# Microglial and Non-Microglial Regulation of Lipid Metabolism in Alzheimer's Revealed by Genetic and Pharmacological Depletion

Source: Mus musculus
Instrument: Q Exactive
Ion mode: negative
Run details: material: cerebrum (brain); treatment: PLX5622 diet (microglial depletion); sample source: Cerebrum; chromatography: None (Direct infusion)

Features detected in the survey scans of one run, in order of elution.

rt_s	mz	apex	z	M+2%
113	892.531	3.2e4	-	-
113	799.430	3.1e4	-	-
113	934.941	3.0e4	-	-
113	678.463	6.7e4	-	-
113	976.421	6.2e4	-	-
113	892.643	6.1e4	-	-
113	586.322	6.0e4	-	-
113	834.568	5.8e4	-	-
113	675.484	5.5e4	-	-
113	911.558	5.5e4	-	-
113	685.543	5.5e4	-	-
113	808.432	5.4e4	-	-
113	550.518	5.3e4	-	-
113	674.949	5.0e4	-	-
113	642.494	5.0e4	-	-
113	714.497	4.5e4	-	-
113	645.387	4.4e4	-	-
113	983.810	4.3e4	-	-
113	847.528	4.1e4	-	-
113	675.398	4.0e4	-	-
113	637.445	3.7e4	-	-
113	668.445	3.7e4	-	-
113	635.448	3.5e4	-	-
114	830.589	3.1e4	-	-
114	751.526	3.1e4	-	-
115	908.639	3.1e4	-	-
117	796.986	4.1e4	-	-
117	622.383	2.8e4	-	-
117	771.476	3.1e4	-	-
118	734.469	5.3e4	-	-
118	727.526	3.2e4	-	-
118	785.489	6.5e4	-	-
118	927.934	6.0e4	-	-
118	660.952	5.5e4	-	-
118	970.937	4.8e4	-	-
118	882.847	4.7e4	-	-
118	575.955	3.7e4	-	-
118	656.941	3.6e4	-	-
118	813.446	3.3e4	-	-
118	788.973	3.2e4	-	-
119	810.943	5.0e4	-	-
119	906.925	4.2e4	-	-
119	566.440	4.1e4	-	-
119	642.494	3.5e4	-	-
119	710.468	3.4e4	-	-
119	809.432	3.3e4	-	-
119	860.542	2.9e4	-	-
119	691.944	3.9e4	-	-
119	586.322	3.5e4	-	-
119	922.919	3.3e4	-	-
120	658.948	4.0e4	-	-
120	888.848	3.7e4	-	-
120	618.447	3.6e4	-	-
120	710.949	3.1e4	-	-
120	843.432	6.4e4	-	-
120	641.946	6.1e4	-	-
120	992.416	4.7e4	-	-
120	564.278	3.8e4	-	-
120	613.300	3.4e4	-	-
120	583.331	3.4e4	-	-
121	892.642	8.6e4	-	-
121	553.279	6.9e4	-	-
121	893.619	5.6e4	-	-
121	808.568	5.5e4	-	-
121	729.455	5.0e4	-	-
121	592.479	5.0e4	-	-
121	855.499	4.5e4	-	-
121	814.594	4.2e4	-	-
121	756.589	5.0e4	-	-
121	781.518	4.9e4	-	-
121	810.559	4.0e4	-	-
121	880.503	3.3e4	-	-
123	795.372	3.4e4	-	-
124	983.810	3.7e4	-	-
125	874.605	6.2e4	-	-
125	808.664	6.1e4	-	-
125	834.564	5.9e4	-	-
125	623.571	4.7e4	-	-
125	775.530	3.9e4	-	-
125	675.398	3.8e4	-	-
125	998.829	3.5e4	-	-
125	729.561	6.8e4	-	-
125	600.510	6.1e4	-	-
125	745.556	5.7e4	-	-
125	861.592	5.4e4	-	-
125	765.525	5.4e4	-	-
125	723.514	4.7e4	-	-
125	808.432	4.5e4	-	-
125	580.337	3.5e4	-	-
125	850.520	2.7e4	-	-
126	844.605	7.9e4	-	-
126	913.579	6.5e4	-	-
126	808.568	5.5e4	-	-
126	870.620	4.8e4	-	-
126	685.319	4.7e4	-	-
126	967.922	4.5e4	-	-
126	567.272	4.4e4	-	-
126	599.319	3.8e4	-	-
126	847.529	3.8e4	-	-
126	826.676	3.4e4	-	-
126	843.456	3.2e4	-	-
126	798.644	7.9e4	-	-
126	941.802	7.4e4	1	-
126	550.518	7.3e4	-	-
126	794.567	6.9e4	-	-
126	892.531	4.5e4	-	-
126	813.581	4.5e4	-	-
126	705.407	3.5e4	-	-
126	655.419	3.3e4	-	-
126	660.551	3.2e4	-	-
126	818.839	3.2e4	-	-
126	867.539	3.1e4	-	-
126	627.357	3.0e4	-	-
127	678.463	5.5e4	-	-
127	809.432	4.5e4	-	-
127	859.499	4.1e4	-	-
127	975.780	4.0e4	-	-
127	806.931	3.9e4	-	-
127	591.950	3.5e4	-	-
127	995.124	2.7e4	-	-
127	760.467	4.0e4	-	-
127	555.440	3.4e4	-	-
127	630.958	3.0e4	-	-
128	586.495	4.6e4	-	-
128	908.639	4.4e4	-	-
128	856.507	3.4e4	-	-
128	642.494	3.1e4	-	-
128	567.534	2.9e4	-	-
128	876.585	5.3e4	-	-
128	676.441	4.0e4	-	-
128	992.417	3.9e4	-	-
128	750.480	3.7e4	-	-
128	564.278	3.6e4	-	-
129	741.940	4.4e4	-	-
129	882.847	3.9e4	-	-
129	610.539	3.6e4	-	-
131	674.948	2.2e4	-	-
131	847.529	2.2e4	-	-
131	591.950	3.3e4	-	-
132	780.529	8.0e4	1	-
132	865.570	3.5e4	-	-
132	998.829	3.3e4	-	-
133	786.390	5.6e4	-	-
133	809.433	4.4e4	-	-
133	710.468	4.4e4	-	-
133	675.398	4.3e4	-	-
133	845.608	4.2e4	-	-
133	600.510	4.1e4	-	-
133	813.582	4.0e4	-	-
133	783.930	3.8e4	-	-
133	604.313	3.7e4	-	-
133	840.932	3.5e4	-	-
133	580.337	3.3e4	-	-
133	662.339	3.0e4	-	-
133	723.514	2.9e4	-	-
133	685.318	4.0e4	-	-
133	759.435	3.9e4	-	-
133	700.537	3.6e4	-	-
133	911.559	3.4e4	-	-
133	600.944	3.3e4	-	-
133	613.301	3.3e4	-	-
133	968.941	3.2e4	-	-
133	664.426	2.9e4	-	-
133	823.531	2.9e4	-	-
134	760.440	5.6e4	-	-
134	880.504	4.3e4	-	-
134	658.948	3.8e4	-	-
134	575.956	3.2e4	-	-
134	796.986	3.1e4	-	-
135	626.445	3.8e4	-	-
135	651.947	3.1e4	-	-
136	853.576	4.7e4	-	-
136	795.514	4.3e4	-	-
136	983.810	4.2e4	-	-
136	621.450	3.9e4	-	-
136	970.937	3.8e4	-	-
136	591.949	3.6e4	-	-
136	907.531	3.3e4	-	-
136	758.495	3.3e4	-	-
136	657.484	3.0e4	-	-
136	942.420	2.7e4	-	-
136	575.315	3.8e4	-	-
137	741.941	3.9e4	-	-
137	859.427	3.8e4	-	-
137	705.407	3.0e4	-	-
138	874.928	2.7e4	-	-
138	599.362	2.6e4	-	-
139	712.484	4.9e4	-	-
139	810.943	3.6e4	-	-
139	775.530	3.4e4	-	-
139	945.545	3.1e4	-	-
139	659.548	6.1e4	-	-
139	781.518	4.3e4	-	-
139	601.360	4.2e4	-	-
139	600.510	3.9e4	-	-
139	813.581	3.4e4	-	-
139	676.441	3.4e4	-	-
139	551.954	3.3e4	-	-
140	717.525	3.9e4	-	-
140	599.319	3.3e4	-	-
140	856.508	3.3e4	-	-
140	778.366	2.5e4	-	-
141	815.418	4.1e4	-	-
142	630.958	4.1e4	-	-
142	575.955	3.3e4	-	-
142	990.921	3.3e4	-	-
142	893.428	3.2e4	-	-
142	753.373	3.6e4	-	-
143	835.563	6.1e4	-	-
143	678.462	4.9e4	-	-
143	655.419	4.8e4	-	-
143	970.937	4.6e4	-	-
143	959.421	4.4e4	-	-
143	823.530	3.7e4	-	-
143	834.568	3.7e4	-	-
143	604.313	4.3e4	-	-
143	809.432	4.1e4	-	-
143	567.534	3.4e4	-	-
144	796.484	4.8e4	-	-
144	710.444	4.3e4	-	-
144	559.471	4.1e4	-	-
144	642.494	3.8e4	-	-
144	651.947	3.7e4	-	-
144	934.941	3.7e4	-	-
144	795.571	3.5e4	-	-
144	783.930	3.2e4	-	-
144	861.547	8.5e4	-	-
144	741.940	4.7e4	-	-
144	908.638	4.2e4	-	-
144	605.455	3.8e4	-	-
144	784.936	3.2e4	-	-
145	909.927	5.5e4	-	-
145	637.445	4.0e4	-	-
146	883.924	6.2e4	-	-
146	830.590	4.6e4	-	-
146	818.839	4.3e4	-	-
146	675.398	3.8e4	-	-
146	710.468	5.6e4	-	-
146	600.944	5.1e4	-	-
147	843.432	6.0e4	-	-
147	859.427	5.9e4	-	-
147	589.460	5.5e4	-	-
147	723.514	4.6e4	-	-
147	841.499	4.4e4	-	-
147	831.536	8.6e4	-	-
147	777.362	8.1e4	-	-
147	807.498	7.4e4	-	-
147	874.606	7.0e4	-	-
147	948.839	7.0e4	-	-
147	734.939	7.0e4	-	-
147	740.940	6.9e4	-	-
147	565.537	6.7e4	-	-
147	733.413	6.6e4	-	-
147	582.516	6.0e4	-	-
147	834.931	5.8e4	-	-
147	752.005	5.7e4	-	-
147	882.847	5.4e4	-	-
147	907.532	4.9e4	-	-
147	718.401	4.8e4	-	-
147	759.434	4.7e4	-	-
147	809.612	4.6e4	-	-
147	567.461	4.6e4	-	-
147	843.456	4.3e4	-	-
147	655.550	4.3e4	-	-
147	784.511	4.1e4	-	-
148	641.946	6.7e4	-	-
148	813.446	3.6e4	-	-
148	776.557	8.2e4	-	-
148	759.977	5.8e4	-	-
148	855.499	4.8e4	-	-
148	992.417	4.8e4	-	-
148	870.620	4.3e4	-	-
148	814.594	3.9e4	-	-
149	821.543	7.9e4	-	-
149	803.561	7.9e4	-	-
149	770.504	7.5e4	-	-
149	591.949	7.3e4	-	-
149	993.925	6.3e4	-	-
149	593.492	6.2e4	-	-
149	794.545	6.2e4	-	-
149	710.431	6.2e4	-	-
149	750.480	6.0e4	-	-
149	580.337	5.7e4	-	-
149	979.130	5.4e4	-	-
149	758.495	5.3e4	-	-
149	630.958	5.2e4	-	-
149	674.948	5.1e4	-	-
149	902.637	4.9e4	-	-
149	571.289	4.9e4	-	-
149	781.518	4.6e4	-	-
149	676.441	4.6e4	-	-
149	775.530	4.4e4	-	-
149	601.360	4.3e4	-	-
149	796.510	7.3e4	-	-
149	685.319	4.2e4	-	-
150	917.925	6.6e4	-	-
150	781.532	4.9e4	-	-
150	861.231	8.5e4	-	-
150	723.978	8.2e4	-	-
150	564.342	8.1e4	-	-
150	703.192	7.9e4	-	-
150	729.455	7.9e4	-	-
150	770.950	7.0e4	-	-
150	843.592	6.6e4	-	-
150	808.665	6.5e4	-	-
150	562.518	6.3e4	-	-
150	821.854	6.1e4	-	-
150	604.313	5.3e4	-	-
150	968.941	5.2e4	-	-
150	566.952	5.2e4	-	-
150	627.357	4.7e4	-	-
150	876.585	4.7e4	-	-
150	567.273	4.7e4	-	-
150	788.972	4.4e4	2	-
151	876.428	8.6e4	-	-
151	793.436	8.6e4	-	-
151	557.309	8.4e4	-	-
151	891.921	8.1e4	-	-
151	729.674	8.1e4	-	-
151	593.448	8.1e4	-	-
151	776.507	8.1e4	-	-
151	647.463	7.9e4	-	-
151	856.928	7.9e4	-	-
151	614.463	7.8e4	-	-
151	689.394	7.7e4	-	-
151	812.443	7.4e4	-	-
151	657.484	7.3e4	-	-
151	846.525	7.3e4	1	-
151	756.935	7.3e4	-	-
151	798.644	7.1e4	-	-
151	834.568	7.0e4	-	-
151	683.499	6.9e4	-	-
151	836.942	6.9e4	-	-
151	610.449	6.8e4	-	-
151	592.479	6.8e4	-	-
151	976.927	6.7e4	-	-
151	678.402	6.7e4	-	-
151	862.555	6.7e4	-	-
151	595.492	6.6e4	-	-
151	601.950	6.4e4	-	-
151	729.542	6.2e4	-	-
151	914.531	6.1e4	-	-
151	655.309	6.1e4	-	-
151	950.921	6.1e4	-	-
151	678.463	6.0e4	-	-
151	615.376	6.0e4	-	-
151	841.926	6.0e4	-	-
151	784.936	6.0e4	-	-
151	934.940	5.9e4	-	-
151	877.625	5.7e4	-	-
151	924.922	5.6e4	-	-
151	660.953	5.6e4	-	-
151	913.579	5.5e4	-	-
151	974.916	5.4e4	-	-
151	584.416	5.4e4	-	-
151	795.516	5.1e4	-	-
151	639.461	5.0e4	-	-
151	563.302	5.0e4	-	-
151	564.278	4.7e4	-	-
151	662.338	4.4e4	-	-
151	721.479	4.1e4	-	-
151	743.439	8.1e4	-	-
151	724.945	7.3e4	-	-
151	551.954	5.3e4	-	-
151	868.948	5.2e4	-	-
151	909.424	5.2e4	-	-
151	710.444	5.1e4	-	-
151	880.504	4.7e4	-	-
151	751.526	3.4e4	-	-
152	672.879	2.8e4	-	-
153	586.323	3.8e4	-	-
153	907.925	3.2e4	-	-
153	710.469	3.7e4	-	-
153	783.931	3.3e4	-	-
154	651.405	2.9e4	-	-
154	893.932	6.3e4	-	-
154	967.922	4.7e4	-	-
154	990.922	3.9e4	-	-
154	906.925	3.7e4	-	-
154	575.316	3.3e4	-	-
154	773.398	3.0e4	-	-
155	818.839	4.9e4	-	-
155	796.483	4.3e4	2	-
155	838.539	4.0e4	-	-
155	834.933	3.2e4	-	-
155	676.441	6.0e4	-	-
155	575.956	4.6e4	-	-
155	759.435	3.1e4	-	-
155	728.376	2.6e4	-	-
156	826.431	8.6e4	-	-
156	734.970	5.4e4	-	-
156	841.933	4.3e4	-	-
157	997.825	3.2e4	-	-
160	723.476	8.5e4	-	-
160	887.607	8.0e4	-	-
160	807.499	7.7e4	-	-
160	803.561	7.7e4	-	-
160	808.664	7.6e4	-	-
160	709.369	7.4e4	-	-
160	774.496	6.8e4	-	-
